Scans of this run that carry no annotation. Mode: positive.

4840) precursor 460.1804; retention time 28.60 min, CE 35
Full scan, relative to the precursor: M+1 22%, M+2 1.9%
166.0312 (100)

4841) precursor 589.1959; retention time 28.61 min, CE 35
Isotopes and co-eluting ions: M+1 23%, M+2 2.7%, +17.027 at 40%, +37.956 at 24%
540.6489 (100), 320.1736 (82), 571.3979 (79), 570.3291 (77), 294.6937 (61), 573.5300 (48), 427.3541 (48), 525.4240 (43), 530.7490 (43), 244.9268 (42), 454.8000 (40), 439.4467 (39), 423.1324 (38), 432.3110 (37), 560.5526 (36), 345.2224 (35), 336.2072 (35), 412.9246 (35), 314.1291 (33), 557.3580 (31), 489.0712 (31), 464.9695 (29), 225.1469 (28), 473.5029 (27), 216.0029 (27), 319.2880 (26), 213.1023 (24), 374.2480 (22), 510.8456 (21), 498.6100 (20), 426.3678 (19), 456.3218 (18), 294.0057 (18), 414.9573 (17), 448.7158 (17), 217.0693 (17)

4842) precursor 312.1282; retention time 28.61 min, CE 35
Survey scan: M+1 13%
276.9452 (100), 230.9553 (22), 249.1269 (7), 259.0326 (5)

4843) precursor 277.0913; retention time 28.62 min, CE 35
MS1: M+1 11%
230.9680 (100), 235.1377 (69), 258.9511 (59), 126.9116 (37), 249.2588 (9), 217.0853 (9), 173.0774 (5), 108.9987 (4), 253.8417 (4)

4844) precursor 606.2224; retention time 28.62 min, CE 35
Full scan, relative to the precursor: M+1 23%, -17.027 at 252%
410.9229 (100), 588.3397 (36), 393.0740 (29), 402.3641 (26), 459.2532 (22), 374.8528 (19), 444.2673 (18), 311.0746 (14), 353.0778 (11), 473.3659 (11), 272.2004 (10), 508.3193 (10), 571.2609 (10), 540.5130 (9), 587.2906 (9), 516.4346 (9), 544.4857 (8), 392.4134 (8), 403.2628 (7), 298.8901 (6), 507.2261 (6), 224.0789 (6), 521.0352 (6), 542.9944 (6), 576.0080 (5), 525.1428 (5), 589.3660 (5), 512.3052 (5), 357.1713 (5), 383.7272 (4), 231.0654 (4)

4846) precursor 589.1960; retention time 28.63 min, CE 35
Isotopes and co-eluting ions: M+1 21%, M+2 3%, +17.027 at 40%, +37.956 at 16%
571.2358 (100), 570.2697 (91), 503.1330 (74), 445.0760 (56), 441.3632 (54), 524.9570 (51), 574.0958 (44), 545.1794 (38), 473.3154 (37), 556.5718 (35), 474.4532 (34), 435.8876 (34), 389.0628 (31), 580.5876 (30), 495.3311 (29), 370.2508 (28), 452.5339 (28), 513.0688 (26), 543.1308 (25), 572.4140 (24), 478.7775 (24), 483.6812 (22), 509.3935 (22), 236.1535 (21), 404.3881 (21), 489.2361 (20), 507.8791 (16), 242.2848 (15), 494.2025 (15), 540.1917 (15), 532.1780 (14), 470.5089 (13), 499.2784 (12), 439.2697 (11), 209.2107 (11), 337.3762 (10)

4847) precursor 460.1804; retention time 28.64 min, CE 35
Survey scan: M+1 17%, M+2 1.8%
166.0225 (100)

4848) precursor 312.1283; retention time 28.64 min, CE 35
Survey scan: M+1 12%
276.9244 (100), 230.9024 (25), 248.7914 (13), 276.3132 (13), 259.1010 (7)

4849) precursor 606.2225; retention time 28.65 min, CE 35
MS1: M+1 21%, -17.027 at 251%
410.7776 (100), 402.3045 (55), 392.9851 (51), 587.1329 (31), 588.6038 (31), 410.0366 (25), 375.2873 (23), 544.4686 (21), 562.1957 (20), 456.5056 (15), 401.2346 (15), 565.6027 (13), 490.3676 (13), 458.2755 (11), 569.6599 (11), 473.1431 (11), 363.0712 (10), 417.2998 (10), 574.1393 (10), 513.5186 (9), 426.2026 (9), 440.2020 (9), 230.9234 (8), 498.9431 (8), 592.5056 (8), 429.3619 (8), 518.2902 (8), 387.1816 (7), 457.2162 (7), 542.5340 (7), 479.1678 (7), 470.0933 (7), 244.0363 (6), 351.2505 (6), 338.7729 (6), 344.9826 (6)

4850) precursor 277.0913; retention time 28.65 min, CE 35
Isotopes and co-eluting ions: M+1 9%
230.9800 (100), 235.1852 (42), 126.9640 (41), 259.0632 (39), 213.1351 (7), 249.2666 (5), 155.1442 (5)

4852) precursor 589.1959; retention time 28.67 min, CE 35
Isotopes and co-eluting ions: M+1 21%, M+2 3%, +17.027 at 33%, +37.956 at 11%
571.1761 (100), 460.9840 (72), 470.9864 (45), 503.2246 (42), 576.4730 (34), 442.3722 (28), 546.5173 (25), 567.4183 (22), 506.0947 (19), 263.0953 (18), 427.6754 (13), 473.1761 (13), 399.1173 (13), 580.3415 (12), 527.0953 (12), 426.9139 (12), 410.7819 (11), 323.1031 (11), 227.1725 (11), 572.4831 (9), 405.1646 (9), 526.3724 (9), 385.4132 (9), 231.0764 (9), 543.2289 (8), 457.4240 (8), 381.2985 (8), 431.4241 (8), 483.4216 (7), 484.1046 (7), 497.5212 (7), 459.0984 (7), 525.1738 (6), 489.1152 (6), 424.2108 (6), 387.1716 (6)

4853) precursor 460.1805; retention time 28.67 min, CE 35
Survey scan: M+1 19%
165.9690 (100)

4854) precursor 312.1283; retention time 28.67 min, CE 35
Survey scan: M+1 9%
276.8801 (100), 230.9776 (24), 249.0579 (9), 259.0208 (6)

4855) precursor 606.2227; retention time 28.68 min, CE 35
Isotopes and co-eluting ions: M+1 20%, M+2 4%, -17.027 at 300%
410.8786 (100), 594.5925 (40), 392.8178 (35), 587.4271 (32), 596.5800 (26), 311.0388 (25), 458.3404 (25), 403.4814 (23), 510.4344 (20), 562.2556 (19), 447.3012 (18), 588.3307 (17), 524.8759 (17), 401.1562 (16), 473.4658 (16), 457.2969 (15), 362.7978 (15), 343.7573 (15), 459.2307 (15), 312.0348 (13), 551.3258 (13), 371.1645 (12), 410.2429 (12), 424.3299 (12), 507.4054 (11), 440.2574 (11), 530.1936 (11), 546.3495 (11), 246.2105 (10), 455.4107 (10), 375.1859 (10), 460.7129 (10), 319.2575 (9), 470.0475 (9), 290.1690 (8), 335.1743 (8)

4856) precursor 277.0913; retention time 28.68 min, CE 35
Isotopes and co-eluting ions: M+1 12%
230.9127 (100), 259.0201 (38), 235.1933 (36), 127.0443 (31)

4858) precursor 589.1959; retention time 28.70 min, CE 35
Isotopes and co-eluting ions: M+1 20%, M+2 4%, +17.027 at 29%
461.2148 (100), 498.9131 (100), 567.4917 (78), 427.3514 (54), 470.3512 (54), 293.8351 (54), 405.1925 (46), 421.8259 (45), 545.4700 (43), 502.1536 (42), 571.1699 (42), 245.0820 (33), 459.3089 (31), 213.1469 (31), 234.9763 (30), 442.4692 (30), 453.3815 (29), 379.2631 (28), 277.0147 (28), 313.3907 (27), 316.8848 (26), 272.8837 (21), 408.9655 (21), 480.1578 (21), 324.6537 (18), 371.3342 (18), 529.9714 (17), 301.0552 (16), 527.0477 (15), 231.1539 (14), 553.5559 (14), 524.4236 (14), 425.9817 (13), 460.1861 (12), 542.4709 (12), 295.0663 (12)

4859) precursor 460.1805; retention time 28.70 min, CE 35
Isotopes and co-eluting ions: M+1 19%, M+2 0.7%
166.0104 (100)

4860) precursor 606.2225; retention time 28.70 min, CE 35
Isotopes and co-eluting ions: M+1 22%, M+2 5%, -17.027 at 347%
410.7369 (100), 588.4192 (82), 311.1406 (66), 401.4149 (55), 503.3917 (55), 312.2185 (47), 474.2134 (37), 402.1484 (35), 516.0366 (29), 320.3210 (27), 512.4440 (27), 574.3740 (27), 528.4742 (26), 561.2204 (26), 331.4077 (26), 542.7237 (26), 481.3608 (25), 444.1976 (24), 264.0608 (24), 563.5204 (21), 552.2834 (21), 429.4232 (19), 570.1332 (18), 491.2502 (17), 526.3389 (15), 587.1716 (15), 381.0221 (14), 520.0209 (14), 455.3635 (13), 442.3168 (12), 391.3655 (11), 538.0649 (11), 341.2945 (11), 451.2332 (10), 533.4743 (10), 490.3899 (10)

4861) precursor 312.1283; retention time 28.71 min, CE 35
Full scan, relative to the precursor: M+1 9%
276.9439 (100), 230.9519 (23), 249.1230 (8), 259.1208 (5)

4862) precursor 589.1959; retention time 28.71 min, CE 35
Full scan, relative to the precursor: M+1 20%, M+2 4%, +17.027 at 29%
580.6191 (100), 461.7682 (78), 525.3205 (52), 572.3323 (51), 474.4773 (46), 545.3377 (43), 571.4676 (42), 555.5793 (41), 468.2562 (40), 386.3837 (38), 460.2139 (34), 540.4817 (32), 546.1774 (32), 426.2489 (30), 442.7264 (28), 438.3519 (25), 510.4498 (24), 505.7881 (23), 349.4099 (22), 296.2758 (22), 508.1227 (22), 526.5756 (19), 463.4456 (19), 467.2787 (19), 557.1048 (18), 389.1215 (18), 479.6508 (17), 553.4001 (17), 562.4662 (16), 514.9068 (16), 233.2059 (15), 477.4004 (14), 501.8581 (14), 456.2762 (14), 338.0432 (14), 361.1812 (14)

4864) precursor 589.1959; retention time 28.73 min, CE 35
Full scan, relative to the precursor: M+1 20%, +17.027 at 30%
524.8500 (100), 460.9200 (99), 529.9554 (69), 545.0909 (62), 550.2029 (45), 277.0291 (41), 389.0281 (40), 569.4786 (39), 571.2801 (39), 535.5319 (33), 542.9532 (32), 426.1134 (29), 570.2979 (29), 541.7242 (28), 580.1299 (26), 455.4328 (24), 552.1804 (23), 352.6543 (22), 572.5994 (22), 430.9277 (21), 423.3075 (21), 502.7598 (18), 522.6154 (17), 370.4020 (17), 417.2531 (17), 557.5953 (16), 405.0471 (16), 528.2232 (16), 295.2469 (15), 258.1250 (14), 377.3195 (14), 489.2391 (12), 379.1633 (11), 415.4042 (11), 380.9748 (11), 456.3834 (11)

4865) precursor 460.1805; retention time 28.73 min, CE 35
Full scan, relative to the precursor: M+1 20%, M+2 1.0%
166.0264 (100)

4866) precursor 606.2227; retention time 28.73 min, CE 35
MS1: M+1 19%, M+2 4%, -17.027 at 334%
587.4161 (100), 401.6910 (97), 459.2022 (90), 444.4153 (79), 430.0630 (75), 588.3591 (70), 312.0897 (63), 410.8578 (60), 253.2141 (55), 520.5237 (48), 457.5401 (44), 193.1564 (40), 311.0833 (39), 357.2217 (39), 454.3279 (39), 516.3057 (37), 295.2959 (36), 273.1270 (35), 474.4808 (34), 491.2949 (33), 547.1072 (32), 258.9725 (31), 419.1007 (29), 560.2567 (29), 527.2683 (29), 570.3889 (25), 562.5484 (24), 452.2812 (24), 458.1661 (24), 374.9926 (21), 518.2371 (20), 539.6068 (19), 447.7163 (19), 261.0861 (17), 214.8292 (15), 526.2985 (14)

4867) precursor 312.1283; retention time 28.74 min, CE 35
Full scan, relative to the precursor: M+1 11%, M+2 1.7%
276.8475 (100), 230.9422 (24), 249.0930 (8), 259.0999 (5)

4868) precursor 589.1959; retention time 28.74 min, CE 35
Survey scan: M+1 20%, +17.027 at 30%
577.5667 (100), 424.2391 (72), 461.3690 (64), 392.4062 (52), 554.5115 (43), 549.9240 (42), 294.1299 (42), 573.2939 (41), 468.4294 (41), 410.3035 (41), 492.2504 (39), 476.9178 (38), 546.1770 (37), 426.3145 (35), 409.2075 (34), 435.9897 (33), 427.5239 (32), 457.3718 (30), 570.3669 (30), 514.3185 (30), 277.2242 (27), 316.3531 (27), 356.1262 (27), 296.1501 (27), 571.8625 (26), 321.1312 (26), 454.4219 (26), 344.2512 (24), 543.0102 (23), 219.9888 (23), 471.1948 (23), 487.5422 (23), 527.0045 (21), 456.1596 (19), 246.7722 (19), 387.0839 (18)

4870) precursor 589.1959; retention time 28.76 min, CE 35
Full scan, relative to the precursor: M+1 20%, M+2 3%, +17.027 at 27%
562.5627 (100), 570.1852 (63), 571.3448 (59), 525.0873 (53), 461.1659 (44), 294.0487 (38), 426.2449 (34), 548.0773 (31), 339.8796 (25), 245.0984 (23), 467.4927 (23), 456.1742 (22), 506.9241 (20), 438.1790 (19), 503.1143 (19), 472.9852 (19), 422.8940 (18), 518.2959 (16), 345.8865 (16), 580.5908 (15), 526.6060 (14), 474.3174 (14), 572.1380 (13), 528.2410 (12), 426.9247 (12), 362.0388 (12), 323.3875 (12), 441.2444 (12), 500.0925 (12), 384.9110 (11), 396.7841 (11), 412.4473 (11), 213.1414 (10), 514.3587 (10), 382.4230 (10), 243.9325 (9)

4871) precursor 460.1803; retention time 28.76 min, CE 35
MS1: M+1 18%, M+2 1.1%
166.0014 (100)

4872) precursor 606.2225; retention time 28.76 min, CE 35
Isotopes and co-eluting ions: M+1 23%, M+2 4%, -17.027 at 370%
587.7131 (100), 430.4500 (41), 312.2980 (38), 459.3109 (33), 410.8469 (29), 574.1750 (24), 540.3690 (21), 548.0084 (21), 499.9048 (20), 465.9611 (18), 490.8595 (17), 268.3140 (17), 371.3410 (17), 310.9709 (15), 543.2330 (15), 475.4874 (14), 392.3759 (14), 401.4108 (13), 343.1927 (13), 440.3776 (12), 444.3124 (11), 426.2746 (11), 208.8985 (11), 569.3002 (11), 395.4164 (11), 406.7039 (11), 203.1305 (11), 436.2310 (11), 344.0951 (10), 443.1867 (10), 350.2448 (10), 264.0073 (10), 544.4772 (10), 391.2034 (9), 233.1541 (9), 297.0579 (9)

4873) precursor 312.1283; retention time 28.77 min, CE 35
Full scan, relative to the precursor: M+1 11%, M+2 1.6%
276.8743 (100), 230.9850 (23), 249.1335 (6), 259.0526 (6)

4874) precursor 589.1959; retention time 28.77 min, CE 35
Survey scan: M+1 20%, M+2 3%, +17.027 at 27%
571.4359 (100), 461.4769 (90), 424.9990 (86), 543.3855 (83), 572.4603 (76), 568.3472 (70), 539.5810 (63), 457.2018 (54), 530.4105 (54), 569.2026 (52), 428.2342 (51), 458.3676 (42), 527.1351 (40), 427.3987 (40), 238.8775 (31), 362.9238 (30), 367.3121 (30), 442.6776 (24), 479.2679 (24), 546.4588 (24), 296.0927 (22), 474.2271 (21), 443.4519 (21), 455.3594 (21), 462.2645 (20), 220.1613 (19), 444.3873 (19), 525.1006 (18), 438.9996 (18), 485.3575 (17), 240.1944 (16), 567.5574 (15), 446.3359 (15), 526.1810 (13), 238.1206 (13), 245.1125 (12)

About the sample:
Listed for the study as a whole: Petroselinum crispum, blank sample
Instrument: LTQ-FT (Thermo Fisher Scientific)
Sample: organism: Petroselinum crispum; cultivar: Paramount; tissue: shoot; treatment: cultivation shelf grown, 34S labeled
Dataset: LC-MS analysis of parsley
Repository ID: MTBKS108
